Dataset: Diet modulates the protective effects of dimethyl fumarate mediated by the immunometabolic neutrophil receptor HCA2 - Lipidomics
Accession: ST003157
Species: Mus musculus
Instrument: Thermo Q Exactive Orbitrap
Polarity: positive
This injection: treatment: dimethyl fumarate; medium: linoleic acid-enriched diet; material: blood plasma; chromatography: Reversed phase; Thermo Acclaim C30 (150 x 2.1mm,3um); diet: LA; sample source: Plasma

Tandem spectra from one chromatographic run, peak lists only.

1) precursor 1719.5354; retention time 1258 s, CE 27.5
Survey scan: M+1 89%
Product m/z  Int.
121.1007  12
123.1162  12
135.1154  12
145.7140  11
151.6787  11
169.4208  12
243.6175  14
243.7487  15
265.2538  24
284.9156  15
290.6937  15
339.2901  30
387.7415  16
458.5872  23
537.4918  28
551.5023  25
563.5054  42
575.5077  29
577.5184  100
603.5399  45
941.8391  20

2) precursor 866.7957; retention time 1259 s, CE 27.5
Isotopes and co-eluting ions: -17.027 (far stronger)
Product m/z  Int.
71.0860  52
81.0704  55
83.0857  42
85.1015  39
91.9477  54
91.9540  92
95.0859  100
102.0920  32
102.9275  34
109.1014  41
111.1175  30
114.1341  30
157.9159  32
182.2059  36
182.2271  37
375.1242  38
565.5134  53
566.5172  73
592.5314  48
629.3518  33

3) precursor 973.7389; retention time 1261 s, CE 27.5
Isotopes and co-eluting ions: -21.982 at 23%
Product m/z  Int.
81.9495  12
91.9520  48
226.0916  12
563.8447  13
905.7626  100

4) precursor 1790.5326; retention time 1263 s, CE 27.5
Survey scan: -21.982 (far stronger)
Product m/z  Int.
123.1166  3
135.1165  5
149.1326  5
177.1648  2
247.2428  6
248.2468  4
265.2530  15
266.2570  8
339.2915  5
459.8210  2
505.4101  3
577.5211  5
603.5368  88
603.6373  3
604.5403  100
604.6392  4
605.5442  37
606.5466  5
625.5165  6
630.5485  3
631.5681  3
649.5193  6
852.5748  2
881.7646  8
905.7621  11
907.7832  5
931.7800  31
1253.3680  2

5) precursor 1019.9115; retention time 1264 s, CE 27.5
Product m/z  Int.
73.9103  19
81.0700  20
91.9505  100
139.0693  21
141.9041  21
154.0667  19
166.1984  18
177.8338  18
210.2615  20
372.1554  23

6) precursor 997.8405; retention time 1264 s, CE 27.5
Product m/z  Int.
91.9476  52
91.9539  100
149.0382  26
150.1556  33
257.9368  31
531.7413  37
710.5864  32
997.8334  88

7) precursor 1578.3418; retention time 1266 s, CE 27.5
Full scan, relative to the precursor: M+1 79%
Product m/z  Int.
577.5223  9
599.5009  16
603.5358  7
625.5195  10
719.5795  3
881.7601  100
882.7629  2

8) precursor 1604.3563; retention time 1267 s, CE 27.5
Product m/z  Int.
117.7067  4
140.9341  4
149.5019  4
188.1417  5
231.0489  5
256.6654  5
269.2523  6
301.0428  6
518.4014  7
586.7825  7
603.5343  13
625.5184  26
851.1989  8
907.7763  100
949.2932  8
965.4534  9
1423.7332  9

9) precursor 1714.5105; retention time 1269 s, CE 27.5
Product m/z  Int.
265.2529  3
551.5067  4
573.4850  5
577.5210  20
578.5248  8
599.5032  29
600.5061  10
603.5376  8
604.5394  4
625.5179  13
626.5208  6
829.7272  2
855.7438  66
856.7470  39
881.7603  100
882.7631  63
907.7759  9
908.7788  6

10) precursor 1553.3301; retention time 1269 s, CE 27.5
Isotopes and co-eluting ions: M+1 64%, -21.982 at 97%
Product m/z  Int.
118.4047  5
142.1658  6
192.9164  7
216.2161  8
577.5197  19
599.5054  27
600.5106  21
855.7429  99
856.7501  100
1154.6068  13

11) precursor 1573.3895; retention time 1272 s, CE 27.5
Product m/z  Int.
128.9993  4
132.0391  5
247.9831  6
265.2548  12
397.5560  8
442.4829  8
577.5198  100
603.5372  42
900.6700  9
1237.0541  10

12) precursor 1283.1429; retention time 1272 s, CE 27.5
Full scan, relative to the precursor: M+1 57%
Product m/z  Int.
91.9480  62
91.9533  86
100.9821  39
118.0228  40
120.8637  32
355.9266  35
369.3511  100
526.3851  46
651.0427  40
780.5325  36

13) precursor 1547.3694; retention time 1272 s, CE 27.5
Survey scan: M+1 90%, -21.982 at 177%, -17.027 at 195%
Product m/z  Int.
135.1722  14
136.7298  11
142.7837  13
153.8508  18
170.6308  15
177.5765  17
234.7460  18
244.7537  20
293.5124  18
392.8844  26
577.5207  100
598.5828  22
795.6166  24
825.1274  25
866.8461  26
1014.5906  27

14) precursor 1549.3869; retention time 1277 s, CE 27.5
Product m/z  Int.
109.1016  10
121.1016  5
129.4834  5
135.1173  9
182.4293  5
196.5923  5
204.1614  5
240.3306  6
247.2421  9
265.2545  15
303.7363  6
541.7776  7
577.5211  100
577.6031  12
578.5236  48
603.5371  54
604.5453  25
732.7462  8
1335.8127  10

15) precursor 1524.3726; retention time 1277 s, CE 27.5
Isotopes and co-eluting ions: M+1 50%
Product m/z  Int.
136.0020  10
154.7055  12
169.5950  10
172.5473  9
209.5695  11
239.2395  19
241.8796  11
382.4857  10
551.5062  55
577.5203  100
578.5252  57
633.5781  11
735.2158  12
797.1098  13

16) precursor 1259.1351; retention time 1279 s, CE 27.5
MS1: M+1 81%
Product m/z  Int.
91.9481  23
91.9541  39
147.1168  15
161.1323  23
245.7385  15
248.2798  15
327.2310  17
369.3522  100
513.1782  16
635.4458  17
764.0883  19

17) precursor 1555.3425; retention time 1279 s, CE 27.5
Product m/z  Int.
130.4078  9
136.8750  9
160.6967  9
160.7100  9
182.2455  9
448.7375  17
599.5097  20
625.5208  16
881.7578  100
882.7636  98
1143.9054  20

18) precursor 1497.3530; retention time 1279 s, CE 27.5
Product m/z  Int.
234.0724  33
381.9943  34
523.4789  42
551.5040  100
579.5411  40
607.5701  53
986.1478  37
1075.0126  37

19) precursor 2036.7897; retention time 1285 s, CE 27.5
Product m/z  Int.
147.1165  10
149.1324  6
161.1323  12
165.1648  2
168.7350  2
170.3241  2
175.1484  6
189.1639  3
201.1630  3
212.5271  2
215.1804  3
217.1982  3
219.2115  3
229.1947  3
233.2273  3
243.2116  6
257.2264  5
259.2426  3
261.1666  2
273.2600  3
280.2115  2
287.2752  5
369.3527  100
370.3564  14
515.5779  3
672.0070  3
799.8125  4

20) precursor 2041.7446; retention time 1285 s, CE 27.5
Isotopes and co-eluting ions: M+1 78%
Product m/z  Int.
157.9782  3
161.1327  2
193.3617  2
310.3104  3
327.2299  38
369.3530  10
370.3572  4
500.1627  3
613.4589  3
695.5767  100
696.5785  19
805.8085  3
1297.5598  3

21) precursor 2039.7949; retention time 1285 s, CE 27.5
Product m/z  Int.
147.1167  9
161.1331  17
172.0458  9
175.1493  12
303.2524  11
367.9059  13
369.3528  100
370.3566  45
400.6328  12
482.6953  13
800.5355  14
933.3602  16
1777.3961  16
1949.1910  16

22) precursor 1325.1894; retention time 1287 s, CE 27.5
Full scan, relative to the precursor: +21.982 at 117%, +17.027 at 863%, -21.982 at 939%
Product m/z  Int.
91.9492  100
116.0455  23
131.0782  26
265.2148  29
273.9861  26
288.0055  29
369.3520  31

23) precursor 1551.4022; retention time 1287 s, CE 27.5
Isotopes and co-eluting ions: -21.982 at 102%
Product m/z  Int.
130.9715  33
132.4658  40
181.4084  64
208.3595  57
373.0977  61
396.4430  73
579.5359  100
885.4471  78
916.9807  76
1159.0299  81
1183.6665  87
1339.0549  80

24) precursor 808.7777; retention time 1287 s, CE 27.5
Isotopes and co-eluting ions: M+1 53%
Product m/z  Int.
57.0704  42
71.0859  69
81.0707  35
83.0856  41
91.9526  100
178.9896  39
297.9790  41
341.8880  45
480.0984  40

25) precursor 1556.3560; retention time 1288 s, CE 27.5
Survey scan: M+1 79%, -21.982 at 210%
Product m/z  Int.
128.6439  21
138.1904  25
189.3203  26
196.2675  30
205.9814  31
251.0191  30
376.1866  32
465.0434  43
538.1478  36
550.6779  39
883.7714  100

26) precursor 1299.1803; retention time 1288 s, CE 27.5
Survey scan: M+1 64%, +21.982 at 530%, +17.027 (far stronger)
Product m/z  Int.
91.9509  100
109.1018  32
147.1182  62
219.0108  30
250.1384  26
270.7759  30
344.9323  27
369.3543  79
370.3589  35
539.2439  29
651.5036  26
697.7200  29
823.9149  32
867.4011  40
1008.4857  42

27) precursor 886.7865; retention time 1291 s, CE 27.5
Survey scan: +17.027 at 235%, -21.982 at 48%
Product m/z  Int.
69.0979  23
71.0861  23
78.9335  24
91.9484  60
91.9544  46
205.7705  27
324.7673  33
400.0457  34
552.7111  30
594.3650  29
671.8214  28
886.7805  100

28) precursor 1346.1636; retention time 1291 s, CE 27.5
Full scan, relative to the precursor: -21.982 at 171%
Product m/z  Int.
175.8576  8
303.2325  16
329.2468  36
370.3563  18
371.3582  17
383.3669  10
446.9555  9
671.5740  23
696.4564  12
697.5900  100
770.7355  10
1289.1348  11

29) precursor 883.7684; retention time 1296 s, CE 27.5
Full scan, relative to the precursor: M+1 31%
Product m/z  Int.
81.0704  7
85.1015  6
87.0158  7
91.9497  23
91.9559  10
95.0860  8
97.1017  7
114.8865  6
138.8266  6
221.8392  7
234.0984  7
534.1575  7
577.5187  10
579.5349  10
599.5031  17
601.5152  10
627.5280  10
883.7781  100

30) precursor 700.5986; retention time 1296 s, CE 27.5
Product m/z  Int.
57.9021  14
91.9515  32
145.8503  18
217.9575  18
329.2473  28
330.2495  67
331.2510  53
700.6020  100

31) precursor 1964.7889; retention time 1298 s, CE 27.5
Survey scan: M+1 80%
Product m/z  Int.
135.1173  6
147.1173  10
149.1331  4
161.1330  10
175.1486  5
189.1643  4
203.1799  4
215.1801  4
217.1956  2
219.2115  2
229.1960  2
233.2271  3
243.2114  6
247.2429  2
257.2273  4
259.2427  3
273.2584  2
287.2744  4
369.3528  100
370.3558  14

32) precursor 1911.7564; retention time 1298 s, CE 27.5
Product m/z  Int.
135.1172  6
147.1173  10
149.1330  4
161.1330  11
175.1488  6
189.1644  4
203.1800  4
215.1803  4
219.2112  3
229.1958  3
233.2268  3
243.2113  6
247.2425  2
257.2273  3
259.2430  4
287.2743  4
369.3528  100
370.3558  14

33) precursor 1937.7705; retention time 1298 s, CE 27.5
Product m/z  Int.
133.1017  2
135.1173  7
147.1173  9
149.1331  4
161.1331  10
175.1488  6
189.1645  3
203.1797  3
215.1803  4
219.2116  2
229.1958  2
233.2272  4
243.2115  6
247.2425  2
257.2270  3
259.2432  4
287.2741  3
369.3528  100
370.3559  15

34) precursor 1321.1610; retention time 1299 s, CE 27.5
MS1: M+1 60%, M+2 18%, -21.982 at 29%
Product m/z  Int.
91.9479  5
91.9544  8
147.1171  3
161.1332  3
303.2303  68
304.2336  18
329.2459  12
330.2501  3
369.3521  8
370.3562  4
671.5758  96
672.5794  100
697.5923  16
698.5947  16

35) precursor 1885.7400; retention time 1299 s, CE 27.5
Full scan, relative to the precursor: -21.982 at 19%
Product m/z  Int.
135.1172  7
147.1173  10
149.1329  5
161.1330  11
175.1488  6
189.1643  4
203.1802  3
215.1799  3
219.2107  2
229.1956  3
233.2272  4
243.2117  6
247.2415  3
257.2276  4
259.2426  4
273.2583  2
287.2743  3
369.3527  100
370.3559  17

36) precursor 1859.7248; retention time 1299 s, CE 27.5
Product m/z  Int.
135.1172  7
147.1173  9
149.1329  3
161.1330  10
175.1488  5
189.1644  4
201.1643  2
203.1806  3
215.1799  4
217.1956  2
229.1956  3
233.2275  3
243.2113  5
247.2425  2
257.2269  3
259.2434  4
287.2738  5
369.3529  100
370.3563  18

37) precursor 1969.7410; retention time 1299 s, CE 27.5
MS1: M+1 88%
Product m/z  Int.
135.1171  3
147.1167  3
161.1326  2
303.2305  34
304.2348  2
329.2463  20
369.3528  18
370.3571  11
371.3608  5
671.5766  100
672.5775  24
690.7523  2
697.5919  53
698.5942  13

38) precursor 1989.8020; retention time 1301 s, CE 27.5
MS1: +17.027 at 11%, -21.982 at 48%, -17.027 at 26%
Product m/z  Int.
147.1172  10
149.1329  4
161.1330  10
175.1489  6
189.1645  4
203.1798  3
215.1802  4
217.1949  2
229.1961  2
233.2268  3
243.2113  6
257.2277  3
259.2429  4
273.2576  2
287.2748  4
369.3528  100
370.3563  14

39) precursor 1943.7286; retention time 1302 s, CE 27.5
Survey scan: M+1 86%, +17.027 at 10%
Product m/z  Int.
135.1170  6
147.1172  6
149.1327  4
161.1322  8
163.1487  3
165.1642  3
175.1485  3
178.7791  3
203.1798  6
231.8173  3
243.2108  3
244.5084  3
303.2309  25
304.2350  3
329.2463  36
369.3527  44
370.3568  30
371.3615  10
382.4306  3
402.0584  3
671.5767  88
672.5798  18
697.5920  100
698.5969  27
951.2751  4
1099.2469  5

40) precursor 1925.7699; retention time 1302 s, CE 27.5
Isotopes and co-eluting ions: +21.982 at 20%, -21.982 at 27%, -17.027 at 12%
Product m/z  Int.
135.1167  7
147.1174  10
149.1328  3
161.1331  11
165.1640  3
175.1480  5
189.1636  2
203.1802  4
215.1801  3
219.2113  2
233.2263  2
243.2120  5
257.2283  3
259.2434  4
287.2751  3
369.3526  100
370.3563  15
1405.0629  2
1859.6072  2

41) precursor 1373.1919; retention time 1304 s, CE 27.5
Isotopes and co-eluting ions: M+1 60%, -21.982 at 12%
Product m/z  Int.
95.0857  3
109.1018  2
109.8998  2
135.1177  3
147.1172  3
161.1332  3
329.2459  77
330.2495  22
369.3529  6
370.3554  5
398.3897  3
556.5040  3
697.5918  96
697.7999  3
698.5952  100
1163.3829  3
1218.3464  3

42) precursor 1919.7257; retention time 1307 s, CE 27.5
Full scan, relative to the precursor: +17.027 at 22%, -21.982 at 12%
Product m/z  Int.
132.0402  3
159.6411  4
220.8423  4
262.7672  5
284.2832  5
303.2307  36
304.2325  7
329.2455  8
369.3534  14
370.3553  9
659.5831  13
660.5852  6
671.5762  100
672.5809  46
673.5906  14
674.6074  8
697.5947  24
698.5955  11
699.5963  6
772.4628  7

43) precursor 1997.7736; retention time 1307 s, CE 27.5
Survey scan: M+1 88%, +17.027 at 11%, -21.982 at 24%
Product m/z  Int.
202.5257  13
219.3895  14
228.9635  13
303.2318  49
320.1275  16
327.8818  20
329.2462  36
348.7015  17
358.5186  17
369.3516  43
370.3614  25
465.8304  18
671.5813  52
672.5809  39
673.5965  33
697.5887  100
698.6033  48
699.6033  28
700.6109  21
1495.6580  22
1657.5592  24

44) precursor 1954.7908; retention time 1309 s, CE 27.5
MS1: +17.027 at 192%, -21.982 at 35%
Product m/z  Int.
135.1170  7
136.1205  4
147.1178  18
148.1201  3
149.1327  7
161.1326  16
162.1361  3
175.1483  9
189.1640  4
197.2730  3
203.0224  3
203.1799  3
215.1795  4
229.1962  5
233.2262  4
243.2117  5
259.2428  4
335.0976  3
369.3526  100
369.3977  5
370.3559  63
371.3606  19
673.5945  11
674.5983  5
675.7474  5
680.6403  5
1789.2538  6
1861.8999  5

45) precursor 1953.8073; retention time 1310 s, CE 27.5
Product m/z  Int.
135.1174  9
147.1172  11
148.1201  3
149.1327  6
161.1331  12
162.1361  2
175.1484  7
189.1639  5
193.1949  2
203.1796  3
205.1952  2
215.1798  4
217.1954  2
219.2103  3
229.1958  2
233.2263  4
243.2121  6
247.2428  4
257.2270  3
259.2431  5
273.2590  2
287.2744  5
369.3528  100
370.3564  54
371.3605  10
511.9266  2
779.4615  2
1359.9753  2

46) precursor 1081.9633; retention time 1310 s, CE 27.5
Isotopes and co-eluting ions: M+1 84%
Product m/z  Int.
86.0967  8
91.9538  6
184.0739  100
187.7783  5
354.8647  4
734.2405  5
788.7905  4

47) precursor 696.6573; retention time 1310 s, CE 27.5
Product m/z  Int.
67.0545  25
81.0703  35
91.9501  100
103.0640  36
105.0900  28
109.1018  48
129.0790  36
161.1337  51
163.1492  32
180.8121  30
327.2322  67
328.2340  41
370.3549  45
377.9913  33
399.3902  40
452.3455  39

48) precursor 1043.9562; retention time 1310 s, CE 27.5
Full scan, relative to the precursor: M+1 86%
Product m/z  Int.
91.9472  33
91.9536  100
135.1168  23
409.3073  28
888.3345  33

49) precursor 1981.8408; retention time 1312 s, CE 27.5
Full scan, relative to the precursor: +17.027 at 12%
Product m/z  Int.
136.1205  4
147.1174  17
148.1208  6
149.1331  7
161.1331  18
162.1366  6
175.1488  9
176.1519  4
189.1645  6
203.1805  6
215.1799  5
216.1833  4
219.2117  4
233.2268  6
243.2112  8
244.2144  5
257.2267  4
259.2432  5
273.2582  4
287.2740  5
305.2461  15
312.2902  6
369.3528  100
370.3561  99
371.3594  37
372.3634  5
673.5916  42
680.6357  17

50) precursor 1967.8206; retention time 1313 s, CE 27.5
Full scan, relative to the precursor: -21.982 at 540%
Product m/z  Int.
135.1169  7
147.1172  8
149.1325  4
154.1691  3
161.1325  7
175.1487  7
197.6787  3
213.9436  4
233.2270  6
243.2118  5
257.3534  4
260.1285  4
273.2615  4
369.3525  100
370.3539  6
380.7815  5
386.5906  4
392.7877  4
414.9174  4
599.5551  4
1164.2566  5

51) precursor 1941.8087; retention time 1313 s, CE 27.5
Product m/z  Int.
145.7539  6
147.1173  13
148.3966  7
161.1332  9
171.4814  8
176.4647  9
182.6937  7
346.4456  9
369.3531  100
723.7252  11
735.8149  12
840.4700  14
1751.1099  13
